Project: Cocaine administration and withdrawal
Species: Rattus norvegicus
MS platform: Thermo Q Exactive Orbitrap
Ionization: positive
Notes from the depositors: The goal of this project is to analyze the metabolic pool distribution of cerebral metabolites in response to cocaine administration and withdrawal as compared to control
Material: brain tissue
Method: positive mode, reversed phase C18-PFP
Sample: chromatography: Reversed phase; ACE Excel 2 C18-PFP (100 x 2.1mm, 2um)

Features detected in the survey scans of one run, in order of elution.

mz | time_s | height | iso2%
212.0 | 234 | 1.7e5 | -
306.2 | 234 | 1.2e5 | -
96.8 | 236 | 2.1e6 | -
904.6 | 236 | 1.4e5 | -
533.4 | 236 | 2.4e5 | -
95.6 | 236 | 2.3e5 | -
220.0 | 237 | 1.4e5 | -
366.3 | 238 | 1.0e6 | 3
555.5 | 239 | 2.5e5 | -
768.5 | 240 | 2.5e5 | -
96.1 | 241 | 3.5e5 | -
577.5 | 241 | 2.1e5 | -
599.5 | 243 | 1.9e5 | -
211.4 | 244 | 1.3e5 | -
139.2 | 245 | 3.3e5 | -
213.0 | 245 | 1.4e5 | -
212.0 | 245 | 4.8e5 | -
195.2 | 245 | 2.1e5 | -
621.6 | 245 | 1.4e5 | -
840.9 | 246 | 2.0e5 | -
908.5 | 247 | 3.0e5 | -
449.8 | 248 | 1.3e5 | -
811.5 | 250 | 2.5e5 | -
805.9 | 250 | 1.8e5 | -
464.4 | 250 | 1.8e5 | -
869.9 | 251 | 2.6e5 | 29
932.7 | 252 | 4.3e5 | 11
864.8 | 252 | 2.1e5 | 10
479.1 | 252 | 1.4e5 | -
493.8 | 253 | 2.2e5 | -
999.5 | 253 | 1.4e5 | -
914.2 | 254 | 1.7e5 | -
508.5 | 255 | 1.9e5 | -
971.7 | 256 | 2.3e5 | -
523.3 | 256 | 1.5e5 | -
972.3 | 256 | 5.6e5 | -
977.6 | 256 | 5.0e5 | 15
967.0 | 256 | 3.4e5 | -
966.2 | 256 | 3.1e5 | -
979.3 | 256 | 2.1e5 | -
198.1 | 256 | 2.1e5 | -
985.8 | 256 | 1.8e5 | -
966.5 | 257 | 3.5e5 | -
538.0 | 258 | 2.2e5 | -
552.6 | 258 | 2.0e5 | -
567.2 | 260 | 1.7e5 | -
96.0 | 261 | 2.9e5 | -
581.9 | 261 | 2.0e5 | -
920.3 | 262 | 3.5e5 | -
909.3 | 262 | 2.8e5 | -
914.8 | 262 | 2.5e5 | -
596.7 | 262 | 1.7e5 | 18
976.7 | 262 | 1.6e5 | -
922.4 | 262 | 1.2e5 | -
920.0 | 263 | 1.2e5 | -
90.1 | 263 | 3.7e5 | -
625.9 | 265 | 1.5e5 | -
198.9 | 265 | 1.4e5 | -
971.1 | 265 | 1.5e5 | -
982.6 | 266 | 1.3e5 | -
242.0 | 268 | 1.4e6 | 6
865.7 | 268 | 1.8e5 | -
256.8 | 268 | 1.5e5 | -
465.4 | 268 | 1.4e5 | -
225.2 | 268 | 7.1e5 | -
256.1 | 268 | 3.3e5 | -
798.0 | 268 | 2.1e5 | -
803.5 | 268 | 1.2e5 | -
226.1 | 269 | 1.1e6 | -
227.1 | 269 | 3.7e5 | -
209.2 | 269 | 3.0e5 | -
95.4 | 269 | 1.3e5 | -
199.2 | 270 | 3.8e5 | -
889.6 | 273 | 1.2e5 | -
223.0 | 276 | 1.2e5 | -
95.8 | 277 | 2.7e5 | -
256.0 | 281 | 3.8e5 | 10
239.2 | 281 | 1.5e5 | -
255.5 | 282 | 1.3e5 | -
95.8 | 282 | 4.7e5 | -
158.2 | 283 | 5.2e5 | -
396.1 | 284 | 1.6e5 | 9
198.8 | 286 | 2.0e5 | -
279.1 | 286 | 2.3e5 | 6
95.5 | 287 | 1.6e5 | -
943.7 | 289 | 1.5e5 | -
946.4 | 289 | 2.3e5 | -
995.8 | 289 | 1.4e5 | -
969.2 | 289 | 1.2e5 | -
941.0 | 290 | 1.3e5 | -
95.7 | 290 | 1.3e5 | -
225.3 | 291 | 4.3e5 | -
374.7 | 294 | 2.1e5 | -
209.2 | 297 | 5.1e5 | -
468.1 | 298 | 2.8e5 | -
95.6 | 299 | 1.2e5 | -
198.8 | 301 | 2.1e5 | -
330.1 | 303 | 1.3e5 | -
306.2 | 303 | 5.0e6 | 3
289.1 | 303 | 8.0e5 | 5
